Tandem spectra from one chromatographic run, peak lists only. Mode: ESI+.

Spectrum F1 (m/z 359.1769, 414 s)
70.067	75
72.060	25
79.874	25
81.049	50
83.063	25
84.048	25
95.061	25
101.111	25
106.112	25
110.074	25
112.086	50
115.084	50
116.071	50
120.024	25
123.062	50
124.065	25
129.104	25
136.064	25
143.051	25
144.038	50
147.120	25
150.991	25
158.096	100
199.109	50
206.155	50
227.071	50
243.102	50
244.177	75

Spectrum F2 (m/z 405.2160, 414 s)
56.050	5
60.046	6
70.069	6
84.084	49
97.032	11
101.114	5
102.056	86
112.038	12
123.059	6
129.106	100
130.090	55
147.119	80
189.095	5
199.080	15
213.091	8
217.085	5
222.130	6
240.146	23
241.090	23
258.154	71
259.162	5
264.147	5
276.165	36
328.164	6
363.205	8
369.192	12
387.199	30
405.212	97

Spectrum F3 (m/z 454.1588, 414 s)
84.085	17
102.056	17
118.148	6
129.109	23
130.087	12
136.067	17
139.065	6
145.067	6
147.119	50
148.029	6
179.031	6
181.050	100
189.109	6
190.243	6
201.169	6
209.124	6
213.130	6
222.127	12
227.117	6
238.299	6
240.144	12
241.095	12
241.973	12
258.154	29
325.103	23
387.201	23
405.215	58
436.204	12

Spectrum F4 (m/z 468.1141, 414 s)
44.015	2
70.067	2
74.950	2
89.060	2
89.997	2
97.031	7
112.052	2
123.053	2
136.065	100
139.819	2
139.981	2
158.039	2
158.919	2
161.084	5
208.121	2
216.967	2
232.936	2
244.790	2
254.937	2
256.101	2
261.039	2
261.941	2
278.086	2
278.198	2
325.118	5
348.081	26
386.043	5
408.021	5

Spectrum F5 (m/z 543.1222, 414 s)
97.031	17
98.037	4
134.990	2
135.895	2
136.064	100
137.070	49
169.134	2
189.080	2
194.069	2
196.081	4
198.129	2
199.786	2
215.152	2
232.090	6
233.097	14
234.248	2
235.966	2
244.140	2
251.110	4
300.165	2
348.089	17
349.086	15
371.079	6
428.065	34
429.060	82
445.122	6
525.081	12
543.115	6

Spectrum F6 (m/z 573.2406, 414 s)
124.840	25
130.050	25
136.064	50
137.072	25
147.078	25
181.022	25
196.083	25
208.070	25
225.091	100
233.090	50
243.113	25
255.106	75
264.143	25
273.121	100
274.093	50
276.149	25
291.127	75
296.001	25
309.137	25
313.156	25
328.372	25
345.108	25
349.088	75
364.175	50
423.185	50
428.059	50
429.057	75
555.242	75

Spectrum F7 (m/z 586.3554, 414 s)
55.062	2
72.091	2
116.075	2
130.054	2
137.029	2
153.114	2
178.892	2
194.967	2
201.091	2
213.095	5
222.935	2
226.167	5
231.016	2
238.959	2
256.117	2
256.990	2
285.178	5
302.199	5
308.103	2
318.942	10
414.159	5
464.279	5
472.015	7
472.308	5
481.293	5
524.115	5
573.248	5
586.357	100

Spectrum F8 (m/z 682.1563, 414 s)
136.075	7
141.987	7
152.931	7
185.064	7
215.930	7
232.752	7
236.971	7
237.096	7
238.065	7
248.195	7
273.172	7
276.294	7
284.950	7
318.049	14
335.081	7
336.062	14
348.083	21
374.063	7
388.087	7
405.043	7
416.034	14
427.759	7
429.339	7
495.455	14
530.081	35
551.093	14
586.368	28
665.126	100

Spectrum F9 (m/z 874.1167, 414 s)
61.887	9
97.030	9
156.084	9
217.121	9
224.124	9
232.085	9
233.097	9
264.879	9
279.318	9
303.343	9
330.160	9
336.194	9
364.210	9
377.310	9
419.164	9
434.301	9
502.972	9
510.733	9
530.084	9
562.014	18
563.765	9
580.041	18
636.070	18
638.021	18
665.118	18
681.881	18
734.043	55
752.060	100

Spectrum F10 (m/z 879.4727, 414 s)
70.067	8
116.063	8
136.070	16
281.344	8
293.889	8
360.206	8
384.129	8
403.226	16
431.249	16
473.264	8
478.839	8
489.399	8
520.720	8
532.899	8
560.952	8
568.017	16
586.068	16
587.290	8
588.660	8
598.975	8
603.741	8
660.310	8
664.133	8
675.276	8
752.063	24
835.773	16
873.931	16
874.484	100

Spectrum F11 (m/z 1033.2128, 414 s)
199.971	5
251.732	5
262.298	5
297.943	5
306.814	5
341.164	5
348.096	10
359.036	5
394.938	5
546.070	10
564.075	82
580.045	5
587.042	5
588.646	10
630.768	5
660.870	5
664.126	5
686.133	100
697.815	5
708.081	5
728.794	10
765.928	5
792.581	5
879.474	20
893.118	10
906.511	10
911.167	25
1033.228	20

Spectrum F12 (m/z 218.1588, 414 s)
44.050	6
46.067	3
56.043	3
79.072	3
82.064	3
84.083	100
85.031	15
85.907	3
94.060	3
98.984	6
102.090	3
107.072	3
123.065	3
128.073	6
129.103	3
130.091	12
132.012	2
133.990	2
135.162	2
137.113	2
137.891	2
139.048	2
141.024	2
141.853	2
145.082	9
147.965	3
156.077	3
172.096	3

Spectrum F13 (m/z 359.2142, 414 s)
70.068	100
84.083	60
110.071	40
115.089	40
123.059	40
124.059	20
127.162	20
129.112	20
132.067	20
133.952	20
135.062	20
136.067	20
139.092	20
143.032	60
144.038	20
147.117	40
155.066	20
156.084	40
158.101	20
175.128	40
184.077	20
185.058	60
207.076	20
209.156	20
243.100	40
244.179	100
254.166	40
313.116	40

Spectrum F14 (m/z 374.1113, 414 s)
70.066	40
84.045	20
87.095	20
97.030	20
102.060	60
115.036	20
116.075	20
123.061	60
124.050	20
130.072	20
136.067	100
141.033	20
145.017	20
147.115	20
158.087	20
172.113	20
173.902	20
175.122	40
181.116	20
199.079	20
206.852	20
209.103	20
213.023	20
218.816	20
218.936	20
227.115	20
234.124	20
244.172	20

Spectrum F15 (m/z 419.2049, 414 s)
70.065	25
71.085	25
102.059	37
112.090	25
116.083	25
122.076	12
123.053	50
124.060	12
130.053	12
136.072	12
137.082	12
138.064	12
148.059	12
149.027	25
157.087	12
159.078	25
167.040	12
169.103	12
184.035	12
187.075	12
191.122	50
205.085	12
205.208	12
206.072	25
209.122	12
243.106	25
401.194	25
419.204	100

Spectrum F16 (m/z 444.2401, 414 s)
86.097	67
97.034	100
99.044	33
102.047	33
120.075	33
136.068	67
138.063	33
139.072	33
144.078	33
145.065	67
165.151	33
167.107	33
170.027	33
180.151	33
185.120	33
196.067	33
197.133	33
199.087	33
200.844	33
213.097	33
229.087	33
231.103	33
239.104	33
246.102	100
252.236	33
264.113	67
329.175	67
444.244	100

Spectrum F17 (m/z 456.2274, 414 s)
70.069	49
97.032	29
120.072	10
122.144	10
123.061	49
124.065	10
129.104	10
132.104	10
134.162	10
136.068	29
148.059	10
157.078	10
161.898	10
195.084	19
196.075	19
199.117	19
212.112	19
213.095	39
227.117	53
230.120	39
262.111	19
323.157	19
324.126	19
341.159	100
342.144	29
359.169	19
404.178	19
444.313	19

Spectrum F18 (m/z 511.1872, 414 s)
49.047	5
70.065	9
80.959	5
97.028	5
116.054	5
136.062	9
137.036	5
154.018	9
168.053	5
179.051	9
180.984	5
203.057	5
204.108	5
213.085	5
221.129	5
230.120	5
249.048	5
286.803	5
311.189	5
314.306	5
329.695	5
331.663	5
335.004	9
337.829	5
341.159	9
347.116	5
365.123	19
511.184	100

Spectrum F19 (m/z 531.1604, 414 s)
59.066	3
86.101	3
94.872	3
97.031	6
104.999	3
115.044	3
123.062	3
129.104	6
136.065	6
145.063	6
181.096	3
184.077	100
229.000	3
230.152	3
237.209	3
240.826	3
243.898	3
266.221	3
272.132	3
311.117	3
357.961	3
365.120	6
377.924	3
397.375	6
398.213	6
401.045	6
495.195	6
511.187	8

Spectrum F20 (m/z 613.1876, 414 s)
97.034	6
101.998	6
114.885	6
130.056	13
146.895	6
150.036	6
176.856	6
177.037	13
184.085	19
204.098	6
208.803	6
209.010	6
213.750	6
221.090	6
231.046	19
240.090	6
243.058	6
244.827	6
248.137	13
268.153	6
355.090	100
358.075	13
409.094	13
484.149	32
531.207	13
538.139	19
595.180	13
613.195	32

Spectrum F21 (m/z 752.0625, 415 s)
85.011	9
190.898	18
200.942	9
229.174	9
232.094	9
250.104	18
256.024	9
274.901	9
296.974	18
314.984	9
316.017	9
328.057	18
337.669	9
348.060	9
382.121	9
386.977	9
394.176	9
410.998	9
427.018	9
428.998	9
446.181	9
450.030	100
546.064	63
562.028	18
564.068	93
580.034	18
686.472	18
734.028	18

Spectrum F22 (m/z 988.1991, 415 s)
524.076	3
542.087	12
664.151	100
752.414	2

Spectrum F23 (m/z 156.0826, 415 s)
56.051	9
66.036	2
68.051	4
81.048	8
82.055	18
83.064	65
93.047	41
95.063	7
110.076	100
111.061	2

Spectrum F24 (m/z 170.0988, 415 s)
41.042	2
42.036	2
54.034	2
56.051	12
66.034	4
67.044	2
68.050	12
70.071	2
72.082	2
80.050	3
81.046	19
82.054	6
83.061	75
93.047	7
95.061	12
96.070	73
97.078	17
107.064	3
109.078	27
110.073	30
111.056	2
124.090	100
125.075	5

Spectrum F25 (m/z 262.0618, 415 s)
56.051	7
60.082	13
68.053	7
70.068	17
71.077	10
72.084	7
74.024	7
82.067	7
83.064	7
84.084	10
86.097	53
88.042	7
96.071	10
97.078	7
104.112	3
107.054	3
109.080	7
112.090	3
114.096	3
124.089	17
130.053	10
142.037	13
158.954	13
166.969	7
182.092	7
184.974	100
202.979	13
244.045	7

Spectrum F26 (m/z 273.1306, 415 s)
54.914	16
60.051	16
69.026	16
70.066	100
71.049	31
74.024	16
75.027	16
80.054	16
84.052	16
85.083	16
95.096	16
98.040	47
101.049	16
111.050	16
116.080	31
124.065	16
132.834	16
138.959	16
140.056	31
152.074	16
153.063	16
157.096	16
158.059	31
169.062	16
171.993	16
175.091	16
176.079	16
184.972	31

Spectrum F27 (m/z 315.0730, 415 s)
70.066	39
75.058	7
84.084	15
85.042	7
91.039	4
96.045	7
97.032	100
99.058	7
113.073	4
114.061	11
115.086	4
116.071	4
127.046	4
129.104	4
132.062	4
137.082	4
140.051	7
147.013	4
149.075	7
151.065	7
152.055	4
153.076	4
171.088	4
176.869	4
182.046	7
198.089	7
242.940	7
257.087	7

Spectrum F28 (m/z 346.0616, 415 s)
56.052	10
70.066	10
84.079	10
97.032	16
98.986	100
113.024	10
123.058	5
127.092	5
130.111	5
135.036	5
136.065	46
137.072	21
139.044	10
143.016	10
148.064	10
163.057	5
165.059	5
166.030	5
175.113	10
177.065	10
181.063	5
185.097	5
187.090	5
191.077	5
231.076	10
248.090	10
271.018	10
328.186	10

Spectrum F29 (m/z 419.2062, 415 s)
57.072	33
70.068	100
71.084	67
84.043	33
96.066	33
102.066	33
112.092	33
113.074	33
116.085	67
123.061	33
124.051	33
130.881	67
131.090	33
136.065	67
139.998	33
148.064	33
149.034	33
151.036	33
151.977	33
172.174	33
173.095	33
174.086	33
183.028	33
191.122	67
195.778	33
205.089	67
227.062	67
401.199	100

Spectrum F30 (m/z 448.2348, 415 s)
70.065	10
112.040	7
115.086	7
129.067	7
130.053	13
140.086	7
145.038	3
149.029	7
152.064	3
163.073	3
169.110	3
172.026	3
176.130	3
188.080	3
191.077	3
197.109	7
233.116	7
258.167	7
286.170	7
302.155	13
308.152	7
343.176	7
361.202	16
386.234	7
400.195	7
413.192	7
430.219	13
448.231	100

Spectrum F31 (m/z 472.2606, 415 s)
84.084	11
85.030	6
97.031	11
123.062	11
129.103	100
131.023	6
136.060	6
137.060	6
144.092	6
147.084	6
148.056	6
179.053	6
186.042	6
197.090	6
209.101	6
210.053	6
216.949	6
224.945	6
226.125	6
227.102	6
240.144	32
244.164	6
339.171	11
357.201	11
428.047	11
448.237	17
454.283	11
472.265	66

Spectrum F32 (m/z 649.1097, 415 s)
58.919	6
86.097	6
88.983	11
97.031	100
113.878	6
129.106	11
136.057	6
138.850	6
151.863	6
182.196	6
195.023	11
199.816	6
213.019	57
215.156	6
227.079	6
232.070	6
240.144	11
247.062	6
250.865	6
275.794	6
276.695	6
289.116	6
306.821	6
308.021	6
320.847	6
325.055	99
348.096	11
631.280	11

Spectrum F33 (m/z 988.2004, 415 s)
97.032	2
227.079	2
325.052	3
428.061	2
524.073	6
542.084	15
664.147	100

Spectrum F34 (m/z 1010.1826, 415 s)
146.822	2
167.824	2
169.081	2
229.943	2
246.252	2
264.111	2
283.812	2
314.974	2
328.747	2
346.064	2
348.091	2
385.160	2
415.730	2
450.048	2
464.567	2
475.462	2
479.233	2
502.802	2
508.085	2
524.095	5
542.107	5
546.044	7
564.065	56
664.151	24
686.125	100
870.105	5
888.122	12
1010.183	9

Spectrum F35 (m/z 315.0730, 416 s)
70.066	32
72.078	5
84.083	9
86.058	5
95.053	5
96.044	9
97.031	100
100.047	5
101.097	5
103.055	9
109.843	5
110.064	5
111.121	5
114.060	14
117.065	5
124.046	5
130.048	5
136.103	5
148.859	9
153.067	9
154.063	5
169.075	5
173.079	5
181.062	5
182.048	5
184.075	5
192.135	9
207.114	9

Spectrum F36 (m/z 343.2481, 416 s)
41.040	3
42.039	3
60.043	2
69.036	3
70.066	5
72.082	42
97.031	100
98.036	99
113.036	8
114.042	8
116.074	2
123.058	6
129.101	2
132.082	5
132.852	2
136.067	2
140.089	2
141.083	2
141.897	2
169.095	3
175.128	5
200.938	3
212.056	3
229.140	3
245.093	3
246.122	3
255.153	3
315.088	3

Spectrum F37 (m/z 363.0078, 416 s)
72.083	10
97.031	20
98.034	20
112.047	10
118.920	5
120.066	5
123.061	10
125.897	5
136.065	100
136.935	20
162.088	10
190.082	10
191.075	10
202.081	10
216.117	10
227.119	10
230.079	20
234.143	10
241.140	10
244.151	10
247.098	32
248.088	20
248.966	10
259.142	10
262.166	26
276.179	15
300.169	10
346.088	10

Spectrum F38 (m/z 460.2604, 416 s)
60.047	4
70.066	2
84.084	8
101.914	2
116.072	6
127.083	1
129.106	100
130.053	1
169.068	2
175.128	2
180.100	2
181.094	2
198.131	9
199.079	2
216.142	48
227.155	2
244.172	14
267.157	6
268.139	2
309.164	16
327.179	9
331.223	2
345.189	6
363.208	4
424.241	2
442.256	2
443.250	2
460.254	21

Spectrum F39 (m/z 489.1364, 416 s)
129.107	6
136.062	2
152.053	2
154.192	2
165.035	2
166.066	3
172.122	2
184.081	38
184.808	2
198.129	2
216.140	5
226.095	6
230.862	2
244.183	2
246.040	5
262.116	2
263.239	2
264.051	100
267.173	2
272.176	2
277.119	2
277.821	2
280.110	5
360.075	51
378.088	18
410.295	3
460.260	5
489.141	3

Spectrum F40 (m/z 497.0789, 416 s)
71.031	3
97.030	100
98.984	9
113.036	3
130.046	3
134.923	3
135.936	3
136.067	6
141.016	3
171.982	3
173.031	6
173.167	3
176.096	3
183.818	3
184.073	6
186.121	3
192.065	3
195.012	6
213.021	9
215.098	3
226.089	6
227.071	6
264.051	15
325.057	6
348.086	9
360.089	6
363.001	9
415.885	6

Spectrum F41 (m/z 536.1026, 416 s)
90.057	4
97.031	4
114.072	6
136.063	3
147.071	5
154.982	3
156.072	1
178.039	1
179.053	3
194.039	3
195.029	1
207.044	4
209.105	1
212.050	100
213.021	1
223.073	1
226.061	1
231.050	1
234.995	1
260.054	1
281.061	12
288.861	1
308.095	3
326.968	3
341.040	3
415.048	5
461.096	3
503.120	4

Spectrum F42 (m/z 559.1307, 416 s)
136.067	47
212.050	3
216.022	2
348.083	100

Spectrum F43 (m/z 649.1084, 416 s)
52.006	2
86.100	2
97.031	100
136.067	14
168.880	2
195.016	4
201.923	2
204.090	2
212.054	2
213.023	27
221.123	2
222.916	2
227.073	12
229.166	2
233.144	2
234.044	2
247.832	2
249.918	2
272.316	2
273.811	2
289.088	2
302.116	2
308.103	2
325.057	44
348.091	32
351.811	2
352.784	2
366.163	2

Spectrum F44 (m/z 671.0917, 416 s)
97.031	6
110.074	1
112.055	1
130.078	1
166.052	1
181.012	1
189.915	1
213.015	1
220.781	1
235.002	3
241.929	1
242.158	1
243.251	1
295.740	1
309.117	1
319.371	1
324.065	3
325.065	5
333.894	1
346.057	1
347.035	100
348.078	3
369.016	1
389.317	1
420.111	1
423.078	1
541.031	3
671.097	4

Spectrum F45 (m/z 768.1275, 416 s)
136.065	23
163.106	3
188.176	3
232.107	6
252.982	3
257.790	3
261.132	31
267.214	3
314.126	3
341.107	6
347.038	25
353.270	3
354.076	3
358.980	3
363.382	3
410.042	6
411.782	3
420.768	3
428.050	24
519.050	6
532.024	35
627.060	6
628.064	47
633.054	6
645.069	6
646.069	100
671.349	6
768.139	37

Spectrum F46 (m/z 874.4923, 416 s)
175.003	1
227.147	1
244.177	2
261.138	1
270.711	1
320.812	1
342.162	1
343.153	1
425.225	2
476.673	1
482.999	2
488.441	1
524.099	2
532.033	2
539.280	1
542.104	2
544.682	1
560.054	1
561.182	1
628.050	3
646.097	4
664.143	10
734.336	2
752.055	2
768.146	3
856.511	2
871.797	3
874.484	100

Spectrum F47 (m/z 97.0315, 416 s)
41.040	86
41.954	86
43.947	86
45.962	86
46.945	86
48.051	86
49.952	86
51.030	86
51.926	100
52.912	86
54.036	86
54.921	86
56.050	100
58.920	86
61.907	100
65.093	86
66.969	86
67.989	86
69.039	100
70.018	100
71.992	86
77.884	86
78.931	86
81.060	86
81.876	86
82.020	86
83.104	86
93.052	100

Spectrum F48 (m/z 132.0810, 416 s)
41.040	8
42.035	2
43.030	32
43.919	1
44.050	100
45.012	1
56.051	1
57.047	1
58.063	4
61.012	1
62.932	10
66.007	1
66.907	1
67.056	1
68.048	12
69.069	4
72.062	1
86.060	8
87.077	1
90.057	11
93.052	1
93.966	1
95.083	1
96.969	1
97.075	1
112.989	1
122.832	1
132.080	1

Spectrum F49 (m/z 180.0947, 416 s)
45.034	38
56.051	19
56.965	38
60.058	19
62.930	19
68.052	38
69.049	19
79.030	19
81.048	19
86.036	19
93.047	19
94.042	19
107.027	57
109.045	19
110.076	28
115.057	19
121.047	19
123.042	19
124.051	28
134.097	19
135.070	100
137.092	19
138.072	38
139.068	19
151.065	28
152.065	28
163.066	58
165.072	28

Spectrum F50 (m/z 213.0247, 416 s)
43.030	16
44.050	85
45.053	45
51.004	5
69.034	11
70.066	45
80.975	11
83.060	5
87.058	11
88.061	11
90.057	42
91.062	39
93.044	5
94.046	5
97.028	11
97.993	5
98.987	5
105.985	5
106.982	5
108.059	5
110.064	5
110.976	16
115.075	29
116.074	16
122.997	62
123.982	100
124.984	27
133.090	11

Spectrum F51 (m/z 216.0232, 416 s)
44.051	67
59.069	33
61.900	33
70.068	67
81.041	33
84.082	67
86.075	33
91.061	33
99.003	33
101.039	67
107.977	33
110.065	33
112.991	33
122.164	33
122.995	33
123.988	67
126.039	33
127.059	29
130.953	29
132.839	29
135.080	29
136.052	100
137.036	29
139.037	29
140.070	29
164.060	33
185.927	33
198.026	33

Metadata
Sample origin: Homo sapiens
Instrument: ABI Sciex 6600 TripleTOF
This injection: strain: MCF-7; genotype: wild type; material: breast cancer cells; chromatography: Reversed phase; ACQUITY UPLC BEH Amide (100 x 2.1mm,1.7um)
Project: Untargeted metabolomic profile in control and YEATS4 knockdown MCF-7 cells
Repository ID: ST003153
